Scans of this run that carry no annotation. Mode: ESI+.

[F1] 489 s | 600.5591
<pre>
(57.075) 0.023
(133.087) 0.043
(299.256) 0.129
(313.274) 0.302
(313.301) 0.024
(327.289) 0.353
(341.313) 0.037
(369.350) 0.077
(383.315) 0.076
(383.332) 0.036
(415.253) 0.047
(439.365) 0.085
(565.519) 1.000
(583.412) 0.024
(583.430) 0.020
</pre>

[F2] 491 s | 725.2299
<pre>
(59.062) 0.106
(262.250) 0.030
(357.201) 0.061
(369.354) 0.032
(379.286) 0.062
(380.286) 0.076
(381.299) 0.074
(382.301) 0.038
(383.322) 0.034
(542.485) 0.051
(578.513) 0.030
(602.530) 0.044
(643.527) 0.569
(659.500) 0.152
(659.533) 0.051
(662.540) 0.086
(666.477) 0.066
(679.359) 0.040
(679.482) 0.063
(679.592) 1.000
(679.652) 0.276
(725.226) 0.390
</pre>

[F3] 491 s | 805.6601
<pre>
(59.063) 0.072
(184.073) 1.000
(185.076) 0.336
(186.078) 0.291
(413.265) 0.099
(414.271) 0.140
(415.270) 0.150
(622.483) 0.200
(623.492) 0.074
(643.526) 0.620
(679.602) 0.219
(679.649) 0.082
(725.508) 0.098
(725.551) 0.770
(725.664) 0.091
(745.502) 0.072
(745.588) 0.079
(746.482) 0.140
(770.631) 0.110
(787.675) 0.123
(801.687) 0.077
(802.683) 0.092
</pre>

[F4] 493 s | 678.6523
<pre>
(312.297) 0.025
(379.284) 0.046
(381.298) 0.056
(383.320) 0.029
(601.510) 0.029
(661.540) 0.025
(668.592) 1.000
(678.643) 0.106
</pre>

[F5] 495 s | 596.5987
<pre>
(221.114) 0.075
(238.252) 0.026
(256.263) 0.047
(284.294) 0.060
(302.309) 0.063
(337.273) 0.022
(340.364) 0.046
(369.353) 0.173
(560.569) 0.040
(561.522) 0.077
(576.536) 0.675
(576.566) 0.028
(578.587) 0.446
(579.472) 0.029
(579.491) 0.035
(589.458) 0.458
(589.527) 1.000
(596.596) 0.822
</pre>

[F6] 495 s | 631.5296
<pre>
(100.112) 0.019
(101.116) 0.011
(266.285) 0.027
(411.353) 0.030
(412.348) 0.038
(413.353) 0.037
(413.378) 0.008
(414.356) 0.012
(439.390) 0.007
(440.373) 0.010
(440.397) 0.009
(441.378) 0.014
(560.572) 0.018
(576.527) 0.035
(578.583) 0.063
(589.457) 0.034
(589.528) 0.037
(596.595) 0.051
(612.596) 0.011
(613.607) 0.008
(628.566) 0.007
(631.524) 1.000
</pre>

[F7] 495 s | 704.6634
<pre>
(184.071) 0.056
(264.265) 0.053
(282.285) 0.022
(337.269) 0.062
(339.290) 0.107
(365.303) 0.078
(367.320) 0.104
(369.351) 0.043
(370.355) 0.057
(608.402) 0.033
(616.598) 0.029
(628.595) 0.043
(629.547) 1.000
(630.581) 0.076
(631.496) 0.026
(631.524) 0.122
(631.572) 0.076
(646.615) 0.152
(647.554) 0.113
(664.456) 0.034
(664.586) 0.394
(704.659) 0.098
</pre>

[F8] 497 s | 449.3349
<pre>
(59.063) 1.000
(149.021) 0.278
(167.031) 0.061
(279.179) 0.028
(301.145) 0.110
(383.330) 0.284
(391.280) 0.228
(413.264) 0.654
(419.333) 0.027
(436.342) 0.322
(436.369) 0.070
(449.336) 0.422
</pre>

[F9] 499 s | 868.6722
<pre>
(184.072) 0.250
(361.271) 0.032
(420.322) 0.024
(625.515) 0.085
(749.515) 0.075
(782.574) 0.058
(786.598) 0.632
(786.665) 0.024
(808.583) 1.000
(808.690) 0.068
(810.573) 0.026
(810.599) 0.111
(868.674) 0.846
</pre>

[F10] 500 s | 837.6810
<pre>
(654.613) 0.107
(778.605) 0.232
(812.609) 0.008
(834.988) 0.006
(837.676) 1.000
</pre>

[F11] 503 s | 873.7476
<pre>
(184.073) 0.164
(815.699) 1.000
(834.675) 0.239
(835.175) 0.076
(873.750) 0.171
</pre>

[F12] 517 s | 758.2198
<pre>
(147.065) 0.006
(149.044) 0.011
(184.073) 0.023
(221.084) 0.017
(225.042) 0.012
(239.095) 0.021
(281.051) 0.061
(285.009) 0.006
(295.103) 0.008
(299.062) 0.138
(341.018) 0.026
(344.976) 0.011
(355.070) 0.058
(359.028) 0.062
(415.036) 0.059
(429.089) 0.100
(503.107) 0.149
(741.192) 0.007
(755.790) 0.009
(758.220) 1.000
</pre>

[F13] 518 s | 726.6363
<pre>
(161.132) 0.017
(203.179) 0.012
(243.213) 0.023
(301.213) 0.013
(319.230) 0.025
(335.221) 0.016
(369.351) 0.512
(370.359) 0.013
(685.430) 0.011
(687.565) 0.031
(703.561) 0.251
(704.597) 0.014
(722.510) 0.029
(722.603) 0.200
(724.305) 0.013
(726.637) 1.000
</pre>

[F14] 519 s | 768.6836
<pre>
(88.113) 0.259
(184.073) 0.243
(300.063) 0.053
(301.061) 0.041
(302.061) 0.035
(310.310) 0.120
(359.217) 0.045
(361.273) 0.082
(369.353) 0.067
(506.110) 0.052
(703.572) 0.086
(726.639) 0.125
(727.563) 0.753
(727.627) 0.043
(727.647) 0.116
(763.177) 0.054
(763.213) 0.258
(763.242) 0.084
(763.615) 1.000
(763.767) 0.071
(764.201) 0.360
(768.682) 0.861
</pre>

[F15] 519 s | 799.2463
<pre>
(59.063) 0.154
(149.021) 0.010
(184.073) 0.119
(310.308) 0.064
(361.274) 0.038
(369.361) 0.016
(391.282) 0.042
(392.286) 0.023
(627.533) 0.030
(727.565) 0.131
(727.648) 0.023
(763.211) 0.028
(763.240) 0.021
(763.620) 0.120
(764.174) 0.025
(764.210) 0.035
(768.439) 0.033
(768.578) 0.234
(768.633) 0.038
(768.679) 0.155
(768.715) 0.034
(799.249) 1.000
</pre>

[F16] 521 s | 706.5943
<pre>
(59.063) 0.032
(409.333) 0.025
(411.347) 0.030
(648.622) 0.037
(652.644) 0.033
(670.608) 1.000
(671.552) 0.022
(706.593) 0.233
</pre>

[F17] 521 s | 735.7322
<pre>
(88.113) 0.166
(370.372) 0.054
(407.315) 0.041
(409.343) 0.036
(411.343) 0.102
(433.329) 0.065
(489.390) 0.058
(545.452) 0.047
(547.464) 0.036
(573.487) 0.047
(600.600) 0.038
(618.620) 0.049
(630.610) 0.070
(630.632) 0.043
(636.627) 0.043
(647.535) 0.036
(648.627) 0.070
(670.607) 1.000
(706.529) 0.037
(706.597) 0.649
(706.674) 0.334
(735.730) 0.507
</pre>

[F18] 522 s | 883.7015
<pre>
(184.072) 0.037
(668.632) 0.108
(786.598) 0.275
(792.619) 0.218
(851.602) 0.022
(851.690) 1.000
(866.687) 0.052
(883.698) 0.732
</pre>

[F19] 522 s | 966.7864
<pre>
(184.075) 0.027
(282.280) 0.025
(522.450) 0.025
(587.537) 0.023
(627.455) 0.021
(668.629) 0.025
(786.599) 0.120
(792.620) 0.076
(851.694) 0.351
(866.678) 0.027
(866.718) 0.031
(879.695) 0.054
(883.697) 1.000
</pre>

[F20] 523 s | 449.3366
<pre>
(59.062) 0.566
(383.332) 1.000
(389.050) 0.020
(449.341) 0.291
</pre>

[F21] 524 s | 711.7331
<pre>
(88.112) 0.020
(253.256) 0.024
(264.264) 0.025
(369.348) 0.047
(397.328) 0.040
(579.533) 0.542
(618.621) 0.032
(636.632) 0.033
(644.630) 0.064
(648.624) 0.021
(658.606) 0.046
(658.633) 0.024
(662.537) 0.053
(672.628) 0.117
(676.670) 0.052
(694.533) 0.088
(694.575) 0.035
(694.614) 0.022
(694.677) 1.000
(711.737) 0.078
</pre>

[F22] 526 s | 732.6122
<pre>
(161.130) 0.039
(184.073) 0.086
(243.205) 0.055
(264.263) 0.042
(369.351) 0.879
(370.353) 1.000
(371.352) 0.045
(433.332) 0.050
(435.346) 0.171
(437.362) 0.068
(573.488) 0.071
(599.500) 0.143
(618.623) 0.102
(688.569) 0.059
(697.583) 0.052
(706.585) 0.056
(715.586) 0.064
(723.498) 0.048
(723.530) 0.103
(723.610) 0.354
(723.731) 0.415
(732.611) 0.744
</pre>

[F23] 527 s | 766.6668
<pre>
(88.113) 0.231
(184.073) 0.041
(369.354) 0.058
(370.355) 0.077
(433.334) 0.041
(435.348) 0.083
(437.367) 0.042
(439.376) 0.017
(573.478) 0.029
(577.498) 0.015
(599.503) 0.076
(618.627) 0.042
(670.560) 0.012
(698.602) 0.017
(706.505) 0.015
(715.588) 0.026
(723.530) 0.015
(723.611) 0.034
(723.729) 0.046
(732.560) 0.115
(732.607) 0.219
(766.665) 1.000
</pre>

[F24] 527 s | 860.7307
<pre>
(184.073) 0.028
(261.221) 0.025
(543.434) 0.023
(545.455) 0.043
(547.474) 0.099
(549.483) 0.032
(569.444) 0.025
(571.466) 0.040
(573.496) 0.032
(577.512) 0.024
(597.488) 0.121
(599.497) 0.025
(723.599) 0.025
(723.731) 0.031
(732.543) 0.038
(732.607) 0.102
(766.529) 0.022
(766.570) 0.110
(766.668) 0.513
(807.674) 0.044
(825.694) 1.000
(860.726) 0.614
</pre>

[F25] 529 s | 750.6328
<pre>
(359.220) 0.111
(369.350) 0.053
(709.364) 0.020
(726.638) 0.073
(727.562) 1.000
(727.638) 0.226
(750.637) 0.515
</pre>

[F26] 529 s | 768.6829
<pre>
(88.113) 0.228
(89.115) 0.007
(184.073) 0.033
(389.307) 0.006
(467.377) 0.015
(495.407) 0.016
(579.531) 0.012
(727.546) 0.008
(750.626) 0.009
(758.569) 0.119
(763.617) 0.304
(766.217) 0.008
(766.265) 0.007
(768.681) 1.000
</pre>

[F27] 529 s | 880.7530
<pre>
(184.073) 0.466
(467.375) 0.047
(495.406) 0.036
(551.503) 0.160
(579.534) 0.028
(589.483) 0.263
(721.599) 0.125
(758.569) 0.103
(763.621) 0.126
(768.590) 0.104
(768.684) 1.000
(827.726) 0.023
(845.730) 0.135
(863.681) 0.027
</pre>

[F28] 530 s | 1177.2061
<pre>
(491.371) 0.042
(533.414) 0.041
(577.518) 0.062
(601.516) 0.079
(603.530) 0.116
(613.480) 0.095
(615.503) 0.067
(630.479) 0.067
(631.488) 0.088
(632.490) 0.046
(633.498) 0.069
(871.740) 0.059
(877.726) 0.051
(895.733) 0.127
(906.723) 0.042
(906.769) 0.117
(930.766) 1.000
(966.031) 0.082
(1054.102) 0.183
(1070.132) 0.298
(1142.165) 0.049
(1177.207) 0.363
</pre>

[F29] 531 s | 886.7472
<pre>
(571.472) 0.046
(573.486) 0.070
(575.502) 0.047
(595.471) 0.074
(597.487) 0.064
(784.583) 0.035
(812.617) 0.136
(833.697) 0.032
(851.711) 1.000
(886.738) 0.702
</pre>

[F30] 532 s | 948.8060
<pre>
(59.062) 0.023
(604.534) 0.038
(615.498) 0.043
(616.497) 0.084
(774.632) 0.059
(898.754) 0.081
(933.707) 1.000
(933.782) 0.188
(948.801) 0.958
</pre>

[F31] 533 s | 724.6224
<pre>
(333.203) 0.111
(369.350) 0.094
(701.546) 1.000
(724.619) 0.711
</pre>

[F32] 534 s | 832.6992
<pre>
(184.072) 0.218
(397.383) 0.023
(495.443) 0.025
(537.451) 0.025
(559.433) 0.025
(575.495) 0.029
(599.498) 0.033
(615.489) 0.022
(721.480) 0.031
(724.627) 0.035
(762.599) 0.055
(780.549) 0.118
(782.566) 1.000
(782.638) 0.043
(782.678) 0.053
(815.671) 0.088
(832.703) 0.511
</pre>

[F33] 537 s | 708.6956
<pre>
(59.063) 0.138
(263.235) 0.010
(264.268) 0.009
(409.331) 0.071
(411.346) 0.165
(435.346) 0.073
(437.362) 0.028
(463.377) 0.049
(491.410) 0.069
(519.438) 0.047
(521.455) 0.014
(547.471) 0.044
(575.503) 0.078
(579.532) 0.053
(603.530) 0.024
(632.629) 0.029
(672.624) 0.025
(682.601) 0.017
(691.586) 0.010
(694.536) 0.013
(694.602) 0.016
(708.694) 1.000
</pre>

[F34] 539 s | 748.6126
<pre>
(369.350) 0.081
(432.348) 0.035
(437.358) 0.020
(450.360) 0.126
(464.383) 0.023
(468.368) 0.027
(518.428) 0.042
(519.430) 0.042
(575.488) 0.030
(633.583) 0.018
(656.646) 0.034
(658.644) 0.037
(688.585) 0.023
(701.573) 0.021
(713.568) 0.223
(719.509) 0.037
(719.598) 0.033
(730.599) 0.021
(731.628) 0.021
(736.555) 0.018
(736.637) 0.379
(748.611) 1.000
</pre>

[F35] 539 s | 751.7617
<pre>
(88.112) 0.032
(101.109) 0.019
(102.128) 0.612
(264.267) 0.030
(369.352) 0.054
(370.352) 0.021
(432.349) 0.040
(450.361) 0.180
(468.370) 0.040
(492.398) 0.019
(614.623) 0.021
(632.632) 0.172
(633.633) 0.047
(634.625) 0.028
(650.640) 0.107
(710.387) 0.067
(711.383) 0.028
(713.565) 0.111
(736.640) 0.141
(748.609) 0.776
(749.332) 0.021
(751.764) 1.000
</pre>

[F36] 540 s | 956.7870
<pre>
(493.388) 0.031
(533.420) 0.051
(575.506) 0.018
(577.520) 0.075
(603.530) 0.204
(613.483) 0.023
(615.496) 0.138
(631.490) 0.031
(633.493) 0.028
(637.479) 0.018
(639.497) 0.054
(641.513) 0.024
(665.514) 0.034
(773.626) 0.019
(797.665) 0.019
(879.746) 0.048
(897.752) 0.104
(903.741) 0.043
(921.751) 0.076
(930.773) 0.018
(932.788) 0.703
(956.794) 1.000
</pre>

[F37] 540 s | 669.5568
<pre>
(135.117) 0.022
(147.116) 0.038
(161.133) 0.042
(203.179) 0.016
(243.211) 0.017
(259.240) 0.018
(268.298) 0.144
(273.260) 0.020
(286.312) 0.023
(287.273) 0.025
(301.216) 0.067
(340.357) 0.050
(367.339) 0.025
(369.352) 0.812
(590.622) 0.149
(608.563) 0.018
(608.631) 0.404
(634.584) 0.149
(669.556) 1.000
</pre>

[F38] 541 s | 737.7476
<pre>
(88.113) 0.337
(264.268) 0.043
(435.346) 0.033
(437.361) 0.078
(439.375) 0.077
(463.380) 0.023
(489.392) 0.031
(491.406) 0.013
(517.424) 0.112
(519.435) 0.015
(545.455) 0.031
(547.469) 0.016
(573.487) 0.029
(601.514) 0.032
(614.620) 0.015
(632.631) 0.182
(650.645) 0.064
(669.562) 0.015
(699.595) 0.011
(717.603) 0.024
(734.629) 0.383
(737.746) 1.000
</pre>

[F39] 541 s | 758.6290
<pre>
(184.073) 1.000
(264.269) 0.057
(437.365) 0.034
(439.382) 0.033
(517.433) 0.028
(575.502) 0.036
(632.634) 0.248
(650.636) 0.032
(734.628) 0.117
(737.565) 0.027
(737.635) 0.133
(737.748) 0.812
</pre>

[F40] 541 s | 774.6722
<pre>
(88.113) 0.060
(184.073) 0.261
(632.628) 0.022
(737.748) 0.075
(758.566) 1.000
(774.670) 0.189
</pre>

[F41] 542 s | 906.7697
<pre>
(184.073) 0.475
(293.211) 0.282
(467.374) 0.085
(493.387) 0.177
(507.405) 0.088
(533.418) 0.163
(577.519) 0.982
(578.522) 0.130
(579.526) 0.190
(589.481) 0.160
(605.477) 0.715
(606.477) 0.199
(607.482) 0.218
(615.496) 0.246
(631.492) 0.976
(632.492) 0.295
(633.499) 0.390
(853.724) 0.093
(871.733) 0.322
(887.729) 0.121
(889.734) 0.194
(904.743) 1.000
</pre>

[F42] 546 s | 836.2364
<pre>
(184.072) 0.033
(239.095) 0.016
(299.061) 0.020
(301.058) 0.021
(355.069) 0.033
(356.070) 0.039
(357.067) 0.079
(358.066) 0.028
(359.064) 0.024
(521.453) 0.020
(537.448) 0.018
(549.481) 0.020
(563.464) 0.023
(591.496) 0.021
(646.646) 0.081
(664.656) 0.022
(709.549) 0.238
(709.623) 0.068
(777.590) 0.028
(801.689) 0.016
(819.693) 0.030
(836.235) 1.000
</pre>

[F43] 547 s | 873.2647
<pre>
(59.063) 0.082
(184.073) 0.269
(185.075) 0.030
(301.060) 0.030
(356.073) 0.025
(357.066) 0.063
(563.466) 0.033
(575.507) 0.032
(576.473) 0.024
(577.513) 0.031
(589.483) 0.028
(777.601) 0.032
(786.597) 0.437
(815.688) 0.028
(835.613) 0.031
(835.724) 0.023
(836.235) 0.757
(836.640) 0.420
(836.725) 0.118
(855.725) 0.065
(856.713) 0.117
(873.266) 1.000
</pre>

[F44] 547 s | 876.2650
<pre>
(59.063) 0.043
(184.074) 0.254
(559.470) 0.040
(561.487) 0.051
(563.504) 0.091
(575.485) 0.045
(599.506) 0.060
(603.464) 0.047
(605.472) 0.034
(786.597) 0.211
(789.616) 0.043
(836.234) 0.051
(836.256) 0.036
(836.657) 0.034
(841.727) 0.338
(855.717) 0.042
(856.704) 0.097
(872.709) 0.127
(873.261) 0.426
(873.624) 0.042
(873.712) 1.000
(876.262) 0.337
</pre>

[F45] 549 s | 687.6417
<pre>
(183.174) 0.022
(211.205) 0.013
(383.327) 0.036
(411.347) 0.111
(439.377) 0.371
(440.378) 0.014
(441.387) 0.023
(442.391) 0.014
(467.409) 0.628
(468.412) 0.016
(469.415) 0.035
(470.418) 0.029
(495.440) 0.148
(523.467) 0.022
(684.612) 0.242
(687.642) 1.000
</pre>

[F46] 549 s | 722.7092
<pre>
(59.063) 0.238
(247.238) 0.038
(293.211) 0.047
(311.222) 0.055
(325.313) 0.044
(369.352) 0.880
(370.357) 0.057
(423.346) 0.073
(425.363) 0.174
(449.363) 0.087
(451.385) 0.068
(463.375) 0.064
(561.489) 0.056
(575.510) 0.068
(581.542) 0.078
(646.650) 0.038
(678.669) 0.058
(687.551) 0.044
(687.644) 0.296
(696.591) 0.490
(696.657) 0.151
(722.713) 1.000
</pre>

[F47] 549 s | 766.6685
<pre>
(88.113) 0.108
(102.128) 0.026
(184.073) 0.256
(461.367) 0.040
(463.378) 0.078
(465.394) 0.067
(487.379) 0.032
(489.394) 0.029
(571.469) 0.022
(573.488) 0.032
(599.505) 0.072
(601.522) 0.050
(722.709) 0.023
(725.604) 0.021
(743.618) 0.030
(760.581) 1.000
(760.640) 0.340
(766.671) 0.652
</pre>

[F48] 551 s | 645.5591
<pre>
(135.117) 0.038
(147.116) 0.050
(149.134) 0.033
(161.131) 0.054
(175.146) 0.026
(203.175) 0.027
(215.180) 0.030
(233.224) 0.021
(243.214) 0.036
(277.215) 0.058
(281.189) 0.032
(287.272) 0.033
(313.285) 0.025
(367.336) 0.149
(369.350) 1.000
(463.388) 0.034
(478.385) 0.279
(645.556) 0.699
</pre>

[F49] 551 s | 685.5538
<pre>
(183.175) 0.030
(299.198) 0.024
(317.209) 0.143
(367.336) 0.036
(369.350) 0.469
(383.315) 0.040
(384.316) 0.053
(411.346) 0.367
(412.349) 0.578
(439.378) 0.350
(440.381) 0.688
(467.408) 0.410
(468.412) 1.000
(478.390) 0.032
(495.436) 0.128
(496.441) 0.449
(523.471) 0.083
(524.473) 0.248
(552.506) 0.099
(645.558) 0.151
(645.625) 0.059
(683.428) 0.027
</pre>

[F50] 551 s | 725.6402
<pre>
(59.062) 0.259
(184.073) 0.016
(369.356) 0.035
(370.354) 0.052
(461.360) 0.023
(580.543) 0.035
(672.583) 0.025
(685.547) 0.029
(686.611) 0.024
(689.566) 0.787
(689.674) 0.029
(721.466) 0.076
(721.513) 0.030
(721.542) 0.021
(721.612) 0.167
(725.635) 1.000
</pre>

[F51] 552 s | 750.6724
<pre>
(88.113) 0.118
(184.072) 0.051
(257.232) 0.026
(369.351) 0.485
(370.356) 0.026
(437.363) 0.059
(439.375) 0.025
(461.362) 0.109
(463.383) 0.026
(549.478) 0.046
(575.504) 0.275
(671.572) 0.066
(689.569) 0.046
(699.623) 0.026
(709.380) 0.028
(716.630) 0.186
(725.609) 0.044
(725.642) 0.040
(725.662) 0.049
(734.571) 0.215
(734.636) 1.000
(735.573) 0.071
</pre>

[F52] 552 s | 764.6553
<pre>
(88.112) 0.073
(102.129) 0.055
(184.074) 0.051
(369.352) 0.107
(523.470) 0.156
(551.505) 0.199
(579.534) 0.153
(671.566) 0.033
(734.581) 0.040
(734.630) 0.042
(734.654) 0.077
(750.556) 0.095
(750.600) 0.052
(750.638) 0.061
(750.663) 0.096
(754.547) 0.066
(754.597) 0.169
(754.626) 0.179
(754.690) 1.000
(755.133) 0.052
(755.213) 0.035
(764.666) 0.230
</pre>

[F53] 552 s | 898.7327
<pre>
(184.073) 0.101
(277.214) 0.057
(547.469) 0.037
(549.486) 0.191
(561.451) 0.116
(563.464) 0.083
(575.502) 0.051
(587.465) 0.250
(589.482) 0.100
(599.501) 0.048
(601.517) 0.063
(603.533) 0.028
(615.496) 0.130
(754.690) 0.037
(764.658) 0.032
(811.606) 0.041
(843.707) 0.449
(860.627) 0.046
(860.660) 0.041
(860.730) 0.523
(881.743) 0.112
(898.727) 1.000
</pre>

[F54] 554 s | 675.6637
<pre>
(360.352) 0.308
(640.626) 1.000
(658.636) 0.021
(675.664) 0.116
</pre>

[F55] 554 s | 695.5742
<pre>
(360.352) 0.361
(369.351) 0.093
(580.537) 0.062
(640.628) 1.000
(695.581) 0.257
</pre>

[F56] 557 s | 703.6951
<pre>
(680.620) 1.000
(703.696) 0.572
</pre>

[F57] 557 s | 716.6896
<pre>
(59.063) 0.456
(325.218) 0.022
(343.226) 0.067
(369.356) 0.029
(411.349) 0.045
(434.339) 0.025
(437.364) 0.024
(438.366) 0.059
(578.520) 0.052
(711.566) 1.000
(711.638) 0.037
(716.692) 0.621
</pre>

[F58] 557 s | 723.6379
<pre>
(59.062) 0.213
(325.209) 0.013
(337.227) 0.018
(337.284) 0.016
(369.354) 0.049
(370.354) 0.086
(371.355) 0.029
(372.361) 0.014
(437.358) 0.016
(575.493) 0.023
(660.671) 0.015
(663.451) 0.049
(688.634) 0.016
(706.495) 0.016
(711.566) 0.255
(715.587) 0.169
(716.440) 0.019
(716.523) 0.032
(716.585) 0.400
(716.690) 0.317
(717.556) 0.021
(723.635) 1.000
</pre>

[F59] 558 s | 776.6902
<pre>
(88.113) 0.110
(183.174) 0.035
(263.237) 0.036
(437.363) 0.161
(439.378) 0.843
(463.377) 0.269
(465.392) 0.088
(491.409) 0.248
(493.430) 0.032
(519.441) 1.000
(521.455) 0.031
(547.469) 0.291
(549.486) 0.060
(575.502) 0.312
(603.529) 0.029
(640.630) 0.044
(736.587) 0.028
(736.644) 0.523
(776.686) 0.339
</pre>

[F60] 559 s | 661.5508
<pre>
(275.201) 0.028
(293.210) 0.105
(360.352) 0.071
(361.354) 0.088
(369.352) 0.438
(641.631) 1.000
(643.638) 0.086
(647.576) 0.154
(659.524) 0.034
(661.550) 0.122
</pre>

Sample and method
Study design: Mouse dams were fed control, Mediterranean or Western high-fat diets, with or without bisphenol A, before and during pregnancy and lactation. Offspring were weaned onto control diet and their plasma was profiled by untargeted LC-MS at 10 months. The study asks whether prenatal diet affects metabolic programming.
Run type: pooled QC
Data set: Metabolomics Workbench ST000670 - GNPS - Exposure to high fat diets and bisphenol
